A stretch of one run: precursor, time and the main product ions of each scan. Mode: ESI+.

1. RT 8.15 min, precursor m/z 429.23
# peak_mz,norm. int. (%)
429.22,100
412.63,10
359.20,10
317.61,13
292.17,13
226.95,24
189.59,10
189.16,12
184.88,12
117.06,10

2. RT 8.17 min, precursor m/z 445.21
# peak_mz,norm. int. (%)
445.33,5
445.25,6
445.19,100
443.33,7
397.30,6
383.16,4
380.92,6
370.68,5
309.90,5
242.93,4

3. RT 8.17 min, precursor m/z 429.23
# peak_mz,norm. int. (%)
429.22,100
428.86,7
427.23,7
370.39,8
369.14,8
336.82,8
327.22,7
272.95,8
226.95,17
123.07,8

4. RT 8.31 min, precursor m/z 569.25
# peak_mz,norm. int. (%)
569.23,100
567.29,10
532.25,8
482.84,11
462.84,8
365.99,9
362.93,14
265.13,8
226.95,24
90.98,11

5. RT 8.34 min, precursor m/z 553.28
# peak_mz,norm. int. (%)
553.39,5
553.25,100
553.16,4
545.62,5
511.30,4
426.86,4
425.27,6
419.18,5
347.10,4
212.10,4

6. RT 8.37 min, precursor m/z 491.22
# peak_mz,norm. int. (%)
489.33,46
446.14,41
444.19,100
443.33,40
355.12,66
305.05,45
286.29,47
233.03,41
230.08,44
90.98,41

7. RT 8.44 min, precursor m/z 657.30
# peak_mz,norm. int. (%)
657.28,100
655.26,8
654.40,2
642.26,4
641.27,8
640.27,16
639.27,27
349.23,5
335.25,2
226.95,3

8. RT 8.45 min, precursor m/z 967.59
# peak_mz,norm. int. (%)
642.30,24
641.30,42
639.28,15
624.30,15
623.29,37
351.24,19
350.24,33
349.23,100
289.22,14
226.95,19

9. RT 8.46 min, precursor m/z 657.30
# peak_mz,norm. int. (%)
657.28,100
655.26,7
655.11,2
653.43,3
642.27,3
641.27,8
640.27,19
639.27,20
349.23,3
330.25,2

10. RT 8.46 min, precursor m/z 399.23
# peak_mz,norm. int. (%)
399.28,3
399.21,100
381.73,3
349.15,4
311.33,3
296.32,3
292.00,3
230.92,3
169.06,3
123.45,3

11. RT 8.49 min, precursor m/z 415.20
# peak_mz,norm. int. (%)
415.18,100
413.31,8
413.27,11
377.84,8
350.23,8
251.08,8
220.93,7
207.86,7
135.05,7
105.06,9

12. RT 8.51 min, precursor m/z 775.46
# peak_mz,norm. int. (%)
402.21,2
401.21,11
400.21,25
399.21,100

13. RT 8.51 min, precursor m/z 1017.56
# peak_mz,norm. int. (%)
402.21,3
401.21,11
400.21,24
399.21,100

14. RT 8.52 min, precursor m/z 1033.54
# peak_mz,norm. int. (%)
658.30,6
657.38,6
418.19,6
417.18,17
416.19,12
415.26,6
415.18,100
359.25,4
226.95,7
90.63,5

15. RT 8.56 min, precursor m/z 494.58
# peak_mz,norm. int. (%)
494.57,100
494.32,5
493.06,4
415.97,4
290.93,4
288.92,13
268.22,4
226.95,7
177.11,4
158.96,4

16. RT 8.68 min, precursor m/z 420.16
# peak_mz,norm. int. (%)
420.28,11
420.14,100
318.16,11
260.02,21
251.99,14
244.00,15
243.00,16
242.00,14
241.00,23
211.05,16

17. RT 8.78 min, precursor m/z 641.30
# peak_mz,norm. int. (%)
641.43,2
641.40,1
641.28,100
639.28,2
627.44,1
625.30,1
618.44,1
542.29,1
529.92,1
226.95,1

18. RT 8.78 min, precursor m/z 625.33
# peak_mz,norm. int. (%)
625.43,8
625.31,100
625.14,8
621.90,8
605.45,8
557.83,11
424.90,12
313.21,8
230.93,8
158.97,9

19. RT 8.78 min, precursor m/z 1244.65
# peak_mz,norm. int. (%)
645.28,4
644.28,6
643.28,25
642.28,55
641.28,100
639.27,4
626.50,3
437.18,2
431.92,3
301.17,2

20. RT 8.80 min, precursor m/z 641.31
# peak_mz,norm. int. (%)
641.28,100
639.40,1
639.26,3
627.09,1
579.03,1
578.69,1
488.49,1
474.12,1
251.14,2
226.95,1

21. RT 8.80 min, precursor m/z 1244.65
# peak_mz,norm. int. (%)
1202.01,4
645.30,5
644.29,13
643.28,20
642.37,4
642.28,56
641.42,4
641.28,100
626.65,4
226.95,6

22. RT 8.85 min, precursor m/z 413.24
# peak_mz,norm. int. (%)
413.32,10
413.29,12
413.23,100
411.34,7
372.16,12
343.14,10
279.89,7
246.85,7
198.14,7
197.85,7

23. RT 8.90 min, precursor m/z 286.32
# peak_mz,norm. int. (%)
286.31,98
284.29,100
268.30,5
240.86,3
236.42,3
223.91,3
221.55,3
139.48,3
137.01,3
75.26,3

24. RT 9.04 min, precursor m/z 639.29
# peak_mz,norm. int. (%)
639.42,3
639.34,5
639.26,100
637.40,4
637.24,5
507.13,3
439.15,3
277.14,4
226.95,3
145.03,3

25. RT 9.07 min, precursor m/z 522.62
# peak_mz,norm. int. (%)
522.60,100
445.19,8
444.18,6
405.86,5
357.11,7
356.11,8
355.11,9
311.05,5
270.30,5
155.09,6

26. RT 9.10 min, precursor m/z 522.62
# peak_mz,norm. int. (%)
522.68,8
522.60,100
479.18,7
445.20,7
369.00,7
355.10,10
326.91,7
271.32,8
252.87,7
184.89,7

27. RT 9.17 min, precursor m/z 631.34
# peak_mz,norm. int. (%)
631.43,12
631.32,100
561.99,5
445.21,7
430.91,5
362.92,5
288.92,6
269.19,5
226.95,17
158.96,14

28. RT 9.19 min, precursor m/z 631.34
# peak_mz,norm. int. (%)
631.43,11
631.32,100
451.25,7
430.92,15
362.93,16
351.25,6
338.05,7
226.95,20
225.09,6
158.97,7

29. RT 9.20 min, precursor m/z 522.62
# peak_mz,norm. int. (%)
522.59,100
520.58,12
492.51,7
481.88,8
343.23,7
302.18,7
240.88,8
204.27,6
184.89,7
184.82,7

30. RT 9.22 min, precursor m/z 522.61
# peak_mz,norm. int. (%)
522.60,100
520.57,8
518.02,8
451.99,7
447.18,8
431.35,8
395.79,10
355.11,7
270.32,14
118.09,8

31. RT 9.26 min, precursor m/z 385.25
# peak_mz,norm. int. (%)
385.29,11
385.24,100
383.48,9
383.32,11
336.89,7
187.06,8
158.97,10
137.06,7
100.07,9
57.27,8

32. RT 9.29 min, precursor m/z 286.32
# peak_mz,norm. int. (%)
286.31,100
284.34,5
284.30,17
234.44,4
224.15,3
220.93,7
218.94,3
218.12,3
197.12,4
97.10,3

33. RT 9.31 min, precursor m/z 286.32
# peak_mz,norm. int. (%)
286.31,100
286.27,3
284.29,11
281.65,2
268.30,3
236.72,2
220.93,3
161.26,2
97.11,3
65.54,3

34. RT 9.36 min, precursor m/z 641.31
# peak_mz,norm. int. (%)
641.45,8
641.28,100
639.29,10
638.45,6
362.17,5
284.27,5
233.22,5
226.95,7
174.96,5
158.96,9

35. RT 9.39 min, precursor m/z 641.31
# peak_mz,norm. int. (%)
641.54,1
641.44,1
641.28,100
640.94,2
639.28,4
564.60,1
536.24,1
471.53,1
220.93,1
157.10,1

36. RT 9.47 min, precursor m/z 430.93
# peak_mz,norm. int. (%)
431.20,19
429.20,100
226.95,50
220.11,14
218.10,35
213.46,11
185.63,12
172.11,11
116.06,12
50.42,11

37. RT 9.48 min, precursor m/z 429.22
# peak_mz,norm. int. (%)
429.32,5
429.20,100
427.31,15
427.27,5
226.95,28
219.10,9
218.10,65
172.12,5
158.98,5
158.96,13

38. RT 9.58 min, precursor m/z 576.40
# peak_mz,norm. int. (%)
576.38,100
574.39,9
573.89,11
573.39,8
573.34,6
566.39,9
565.39,6
362.92,6
341.34,5
226.95,6

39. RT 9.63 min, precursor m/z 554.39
# peak_mz,norm. int. (%)
554.37,100
552.39,13
543.39,14
533.45,14
517.12,14
391.41,13
282.17,15
269.15,13
172.11,15
158.96,13

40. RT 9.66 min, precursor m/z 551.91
# peak_mz,norm. int. (%)
552.05,51
551.89,54
551.65,100
549.38,49
517.37,57
371.24,48
298.68,62
254.13,50
226.95,54
189.73,53

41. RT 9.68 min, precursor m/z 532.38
# peak_mz,norm. int. (%)
532.60,9
532.36,100
529.96,9
509.16,8
402.80,8
358.78,9
355.11,13
252.89,10
226.95,11
158.97,11

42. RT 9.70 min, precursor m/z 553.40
# peak_mz,norm. int. (%)
553.38,100
551.35,7
550.63,9
550.40,10
518.84,7
465.34,7
420.89,7
318.03,8
226.95,12
220.11,6

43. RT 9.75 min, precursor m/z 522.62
# peak_mz,norm. int. (%)
522.60,100
520.58,6
519.34,5
476.59,6
459.20,4
430.38,4
320.86,6
270.32,8
248.52,5
82.29,4

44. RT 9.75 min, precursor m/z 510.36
# peak_mz,norm. int. (%)
510.59,6
510.34,100
508.58,73
507.54,6
500.38,5
458.19,5
373.72,5
371.16,4
226.95,8
168.03,4

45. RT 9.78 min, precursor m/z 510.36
# peak_mz,norm. int. (%)
510.59,22
510.56,12
510.34,100
508.58,88
467.17,6
413.27,6
409.77,6
329.70,7
288.92,8
226.95,18

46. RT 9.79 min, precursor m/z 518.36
# peak_mz,norm. int. (%)
518.55,59
518.35,59
515.36,62
474.46,100
384.24,64
379.91,77
369.21,58
339.14,58
298.17,58
238.25,62

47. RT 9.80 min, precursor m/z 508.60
# peak_mz,norm. int. (%)
508.65,8
508.58,100
499.86,7
449.17,9
440.13,7
369.14,7
357.56,7
276.16,8
172.29,8
154.02,9

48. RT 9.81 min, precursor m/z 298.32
# peak_mz,norm. int. (%)
298.31,100
298.24,8
224.84,9
217.88,6
210.88,6
185.89,10
184.88,5
174.53,6
91.01,5

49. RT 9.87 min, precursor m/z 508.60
# peak_mz,norm. int. (%)
508.58,100
474.48,4
453.78,5
439.15,4
393.31,4
300.01,4
256.30,5
226.95,6
210.11,4
56.15,4

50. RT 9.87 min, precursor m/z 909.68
# peak_mz,norm. int. (%)
909.65,100
673.10,11
634.87,11
613.42,11
566.90,14
391.13,11
379.41,12
242.92,12
226.95,31
158.96,16

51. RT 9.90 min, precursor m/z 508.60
# peak_mz,norm. int. (%)
508.58,100
508.35,4
505.31,5
329.35,4
306.89,6
276.16,5
226.95,10
187.77,5
177.11,4
135.05,4

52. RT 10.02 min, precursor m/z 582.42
# peak_mz,norm. int. (%)
582.40,100
579.65,8
548.34,6
519.06,6
316.32,6
264.17,6
243.94,5
226.95,5
173.15,6
158.97,10

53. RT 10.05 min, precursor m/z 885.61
# peak_mz,norm. int. (%)
885.58,4
497.31,6
496.57,4
496.30,34
495.57,12
495.30,100
494.56,35
414.27,11
413.27,41
301.14,3

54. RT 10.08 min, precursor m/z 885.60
# peak_mz,norm. int. (%)
885.58,8
498.90,7
496.57,9
496.30,9
495.57,35
495.30,42
494.57,100
414.27,9
413.26,13
226.95,6

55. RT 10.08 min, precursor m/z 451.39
# peak_mz,norm. int. (%)
451.37,53
416.25,4
414.27,27
413.46,5
413.33,4
413.27,100
384.51,4
382.94,4
301.14,8
297.85,4

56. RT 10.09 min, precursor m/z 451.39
# peak_mz,norm. int. (%)
451.38,54
431.27,3
414.27,17
413.97,3
413.42,3
413.27,100
350.16,2
259.47,3
259.02,3
243.18,2

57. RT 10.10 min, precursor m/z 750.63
# peak_mz,norm. int. (%)
747.51,12
712.38,11
711.38,13
709.38,24
414.27,21
413.26,100
362.93,11
346.79,8
301.13,10
226.95,14

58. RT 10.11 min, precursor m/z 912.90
# peak_mz,norm. int. (%)
909.63,8
523.60,39
522.59,100
521.33,11
520.58,17
506.26,8
489.11,10
448.96,9
429.24,12
226.95,13

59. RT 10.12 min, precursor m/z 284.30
# peak_mz,norm. int. (%)
284.33,4
284.29,100
266.29,3
262.59,2
221.99,4
201.04,2
194.15,2
146.01,2
126.13,2
81.94,2

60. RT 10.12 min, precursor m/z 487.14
# peak_mz,norm. int. (%)
485.35,10
439.14,12
413.26,12
242.98,11
173.12,18
172.12,100
144.08,11
137.45,11
116.05,27
60.52,9

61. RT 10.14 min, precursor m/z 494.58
# peak_mz,norm. int. (%)
494.57,100
492.56,3
454.01,2
413.27,3
395.69,2
372.36,2
297.19,2
288.92,2
270.32,2
158.97,2

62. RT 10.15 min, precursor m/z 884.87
# peak_mz,norm. int. (%)
882.60,9
681.96,11
496.30,15
495.57,63
495.30,35
494.56,100
227.96,10
226.95,28
217.15,9
64.13,9

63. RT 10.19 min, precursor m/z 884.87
# peak_mz,norm. int. (%)
495.57,52
494.56,100
493.75,9
459.08,8
444.20,9
429.24,15
414.28,8
413.26,10
226.95,13
65.70,9

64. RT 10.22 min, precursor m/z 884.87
# peak_mz,norm. int. (%)
838.72,10
497.30,10
496.30,12
495.57,72
495.30,10
494.65,10
494.57,100
413.28,19
338.76,10
226.95,32

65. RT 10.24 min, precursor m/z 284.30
# peak_mz,norm. int. (%)
284.30,100
284.26,3
268.30,5
247.24,6
240.89,3
177.10,3
176.86,4
146.18,3
103.07,3
97.10,3

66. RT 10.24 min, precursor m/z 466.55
# peak_mz,norm. int. (%)
466.82,14
466.53,100
466.32,6
464.36,9
463.28,7
455.78,8
402.86,7
214.27,6
129.07,6
111.12,6

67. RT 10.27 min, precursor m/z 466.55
# peak_mz,norm. int. (%)
466.54,100
466.33,14
462.16,7
428.25,7
400.80,8
242.28,6
226.95,8
179.90,6
157.10,7
142.68,7

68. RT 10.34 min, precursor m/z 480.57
# peak_mz,norm. int. (%)
480.55,100
464.51,5
463.32,4
414.27,9
413.27,11
243.14,4
207.01,4
187.03,4
176.13,4
158.97,5

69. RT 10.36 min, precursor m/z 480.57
# peak_mz,norm. int. (%)
480.75,9
480.55,100
478.53,6
478.49,7
478.28,5
465.51,5
413.26,16
327.25,5
159.56,5
132.37,5

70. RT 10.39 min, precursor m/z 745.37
# peak_mz,norm. int. (%)
745.34,100
743.45,7
709.38,16
640.28,12
540.89,8
466.54,8
388.85,11
362.92,8
353.28,8
226.95,12

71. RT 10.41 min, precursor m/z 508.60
# peak_mz,norm. int. (%)
508.58,100
508.28,4
487.90,3
472.44,3
439.15,5
371.16,7
308.90,3
306.90,7
257.22,3
226.95,9

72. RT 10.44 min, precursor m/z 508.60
# peak_mz,norm. int. (%)
508.58,100
439.14,5
413.27,4
389.18,4
371.16,3
356.91,3
336.81,3
306.89,4
289.42,4
184.89,4

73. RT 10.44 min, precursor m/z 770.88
# peak_mz,norm. int. (%)
767.52,15
634.88,15
566.88,26
498.90,30
430.92,24
362.92,15
229.13,13
226.95,100
207.13,13
158.96,49

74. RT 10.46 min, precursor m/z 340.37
# peak_mz,norm. int. (%)
340.44,10
340.36,100
340.20,8
338.34,14
324.11,8
321.13,10
303.34,9
204.95,11
130.09,11
109.11,10

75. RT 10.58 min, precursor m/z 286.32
# peak_mz,norm. int. (%)
286.36,6
286.31,59
284.29,100
284.17,6
283.67,6
266.29,6
239.15,6
237.22,6
215.09,6
195.31,6

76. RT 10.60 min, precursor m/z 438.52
# peak_mz,norm. int. (%)
438.50,100
408.93,2
406.22,2
398.90,2
372.17,3
371.16,7
369.19,2
321.86,3
309.17,2
301.17,4

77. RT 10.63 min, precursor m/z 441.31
# peak_mz,norm. int. (%)
441.51,6
441.30,100
439.50,61
438.50,87
396.26,4
371.16,5
306.89,4
238.91,4
158.96,4
127.38,4

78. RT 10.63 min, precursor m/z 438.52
# peak_mz,norm. int. (%)
438.59,4
438.50,100
399.25,4
392.37,4
370.79,4
369.14,4
274.97,4
226.95,3
220.05,6
186.22,4

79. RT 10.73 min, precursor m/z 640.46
# peak_mz,norm. int. (%)
640.44,100
640.36,4
638.68,3
638.53,5
637.97,4
612.20,3
272.20,3
252.89,3
243.68,3
226.95,4

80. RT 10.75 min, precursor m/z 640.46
# peak_mz,norm. int. (%)
640.77,2
640.44,100
638.47,4
637.97,2
507.14,3
472.92,3
389.86,2
283.27,3
241.16,2
226.95,4

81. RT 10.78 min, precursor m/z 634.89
# peak_mz,norm. int. (%)
499.93,16
442.31,11
430.91,46
362.93,69
362.85,11
243.17,13
226.95,100
214.15,13
158.96,46
156.99,12

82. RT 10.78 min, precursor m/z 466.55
# peak_mz,norm. int. (%)
466.53,100
466.31,23
463.78,23
284.34,8
252.88,9
226.95,8
220.10,8
215.96,9
184.90,8
158.96,11

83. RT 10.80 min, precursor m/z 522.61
# peak_mz,norm. int. (%)
522.69,2
522.60,100
520.58,4
412.27,2
388.85,2
320.87,5
270.32,2
252.88,3
244.95,1
184.89,3

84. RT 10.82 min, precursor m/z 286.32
# peak_mz,norm. int. (%)
286.31,100
286.19,3
286.00,3
284.33,5
284.29,20
268.29,3
210.88,3
193.16,3
163.35,3
150.93,4

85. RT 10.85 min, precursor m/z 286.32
# peak_mz,norm. int. (%)
286.31,100
284.33,8
284.29,15
279.90,6
264.94,6
257.26,6
216.92,6
201.47,5
196.56,5
117.67,5

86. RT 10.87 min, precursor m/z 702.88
# peak_mz,norm. int. (%)
699.50,9
634.87,18
566.89,19
498.90,37
431.92,9
430.91,100
362.92,39
294.94,7
226.95,58
158.97,18

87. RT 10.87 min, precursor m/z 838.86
# peak_mz,norm. int. (%)
770.86,25
702.87,34
634.89,22
567.90,16
566.89,34
430.91,27
362.93,27
298.38,11
226.95,100
158.96,15

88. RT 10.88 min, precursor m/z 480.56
# peak_mz,norm. int. (%)
480.55,100
464.59,7
441.30,28
439.16,5
344.47,6
309.21,5
285.30,6
243.28,5
242.93,6
226.25,5

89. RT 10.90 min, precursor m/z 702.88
# peak_mz,norm. int. (%)
566.90,11
498.90,22
430.92,100
362.92,22
355.91,11
320.87,9
226.95,98
220.15,9
159.97,9
158.96,32

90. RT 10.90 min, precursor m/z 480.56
# peak_mz,norm. int. (%)
480.55,100
441.30,22
389.24,10
380.41,6
296.90,7
284.82,8
284.34,6
271.18,7
243.93,7
170.44,7

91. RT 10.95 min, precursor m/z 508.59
# peak_mz,norm. int. (%)
508.66,3
508.58,100
508.30,2
505.82,4
441.31,2
439.15,4
371.16,3
256.27,3
226.95,7
150.06,2

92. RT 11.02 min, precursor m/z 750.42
# peak_mz,norm. int. (%)
746.84,4
713.39,6
712.38,24
711.38,47
710.38,51
709.38,100
693.35,7
653.30,3
447.91,3
226.95,11

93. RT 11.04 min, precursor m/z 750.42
# peak_mz,norm. int. (%)
748.87,4
747.84,8
746.84,4
713.38,4
712.38,29
711.38,54
710.38,57
709.38,100
226.95,4
158.96,6

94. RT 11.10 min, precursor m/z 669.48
# peak_mz,norm. int. (%)
669.67,5
669.46,100
667.54,4
666.60,3
430.92,5
362.93,10
361.07,3
243.18,4
226.95,13
158.96,5

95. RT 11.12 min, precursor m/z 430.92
# peak_mz,norm. int. (%)
429.32,5
428.24,4
371.16,4
362.93,8
294.94,6
252.87,5
227.96,7
226.95,100
158.96,17
155.03,4

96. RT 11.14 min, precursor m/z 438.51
# peak_mz,norm. int. (%)
438.51,100
438.24,3
435.17,3
372.16,5
371.17,5
322.88,3
301.10,3
242.28,3
214.25,4
167.03,2

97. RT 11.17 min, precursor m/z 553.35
# peak_mz,norm. int. (%)
553.38,12
551.63,13
551.35,7
550.63,11
509.55,8
508.54,23
498.28,54
497.28,100
441.22,17
270.28,7

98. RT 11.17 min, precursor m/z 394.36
# peak_mz,norm. int. (%)
394.35,100
392.12,8
391.34,9
391.20,7
339.12,7
282.22,8
146.12,7
92.98,7
78.11,8
66.27,8

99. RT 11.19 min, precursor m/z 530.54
# peak_mz,norm. int. (%)
530.60,5
530.53,100
530.42,5
528.81,5
528.55,8
261.28,5
253.12,5
226.95,42
225.17,5
158.96,8

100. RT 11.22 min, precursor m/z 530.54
# peak_mz,norm. int. (%)
530.52,100
530.37,5
528.55,5
502.72,4
498.90,5
435.31,4
306.16,4
226.95,27
189.04,4
158.96,7

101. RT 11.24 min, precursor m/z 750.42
# peak_mz,norm. int. (%)
713.38,3
712.38,15
711.38,52
710.38,46
709.38,100
693.35,2

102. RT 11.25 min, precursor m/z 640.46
# peak_mz,norm. int. (%)
640.44,100
638.67,26
638.61,35
387.27,24
300.85,18
283.26,29
249.16,17
226.95,24
206.64,22
79.07,26

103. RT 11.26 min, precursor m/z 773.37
# peak_mz,norm. int. (%)
773.36,84
566.89,31
498.90,46
473.07,38
430.91,36
362.93,68
360.95,25
345.16,21
226.95,100
158.96,33

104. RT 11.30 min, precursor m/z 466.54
# peak_mz,norm. int. (%)
466.83,26
466.53,100
466.32,18
463.30,27
447.61,18
368.52,17
362.92,20
255.22,20
226.95,25
158.96,18

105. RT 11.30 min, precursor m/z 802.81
# peak_mz,norm. int. (%)
800.47,11
666.74,9
566.88,15
498.90,16
431.91,10
430.92,26
362.92,38
294.93,10
226.95,100
158.96,20

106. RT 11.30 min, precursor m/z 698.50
# peak_mz,norm. int. (%)
698.49,49
634.87,20
566.89,31
452.44,11
430.91,33
362.93,28
357.15,13
226.95,100
216.92,10
158.96,19

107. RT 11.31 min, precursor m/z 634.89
# peak_mz,norm. int. (%)
632.90,10
620.67,13
566.89,11
499.91,10
498.90,25
431.91,10
430.91,44
362.93,74
226.95,100
158.96,33

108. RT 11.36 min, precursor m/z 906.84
# peak_mz,norm. int. (%)
838.86,14
770.85,29
702.86,25
634.88,31
498.90,13
430.92,14
402.37,12
362.93,16
226.95,100
158.96,18

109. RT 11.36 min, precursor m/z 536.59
# peak_mz,norm. int. (%)
536.58,100
534.79,7
494.53,9
492.55,6
401.10,6
300.90,6
284.29,16
273.62,7
200.21,6
146.29,6

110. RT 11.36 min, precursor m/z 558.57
# peak_mz,norm. int. (%)
558.64,6
558.56,100
555.84,17
510.56,8
425.88,6
362.93,9
353.91,6
285.29,6
238.94,8
204.82,7

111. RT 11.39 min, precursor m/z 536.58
# peak_mz,norm. int. (%)
536.58,100
497.31,6
494.54,6
469.33,7
451.79,9
326.34,7
317.21,7
285.30,7
284.29,17
265.96,9

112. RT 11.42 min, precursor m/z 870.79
# peak_mz,norm. int. (%)
867.59,23
830.29,13
634.87,14
566.89,14
558.55,12
498.90,16
430.91,25
362.93,16
226.95,100
158.96,27

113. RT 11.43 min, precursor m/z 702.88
# peak_mz,norm. int. (%)
699.98,23
699.48,27
698.99,39
566.89,19
498.89,28
430.91,100
362.93,32
345.16,15
226.95,67
158.97,35

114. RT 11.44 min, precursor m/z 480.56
# peak_mz,norm. int. (%)
480.55,100
478.49,10
464.70,9
428.90,10
419.59,9
371.16,9
192.98,11
163.59,10
158.03,9
135.05,12

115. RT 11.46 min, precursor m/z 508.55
# peak_mz,norm. int. (%)
508.55,100
506.56,2
439.15,2
371.16,2
285.30,2
284.30,3
270.31,1
257.27,2
256.26,6
226.95,2

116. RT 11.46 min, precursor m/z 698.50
# peak_mz,norm. int. (%)
698.49,100
634.89,10
566.89,25
498.90,10
430.92,20
362.93,7
301.23,6
243.68,6
226.95,58
158.97,12

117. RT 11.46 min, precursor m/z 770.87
# peak_mz,norm. int. (%)
702.87,21
634.88,25
566.89,45
499.90,14
498.90,76
473.08,27
430.92,46
417.01,18
226.95,100
158.96,42

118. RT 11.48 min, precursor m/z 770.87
# peak_mz,norm. int. (%)
634.87,23
566.89,22
498.90,36
431.91,11
430.92,37
362.93,36
301.21,10
235.13,14
226.95,100
158.97,27

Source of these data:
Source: Cyanobacteria
MS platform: maXis
Preparation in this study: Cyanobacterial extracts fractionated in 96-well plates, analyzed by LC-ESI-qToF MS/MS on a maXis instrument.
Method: LC-ESI-qToF MS/MS, maXis
Study: Cyanobacteria
Accession: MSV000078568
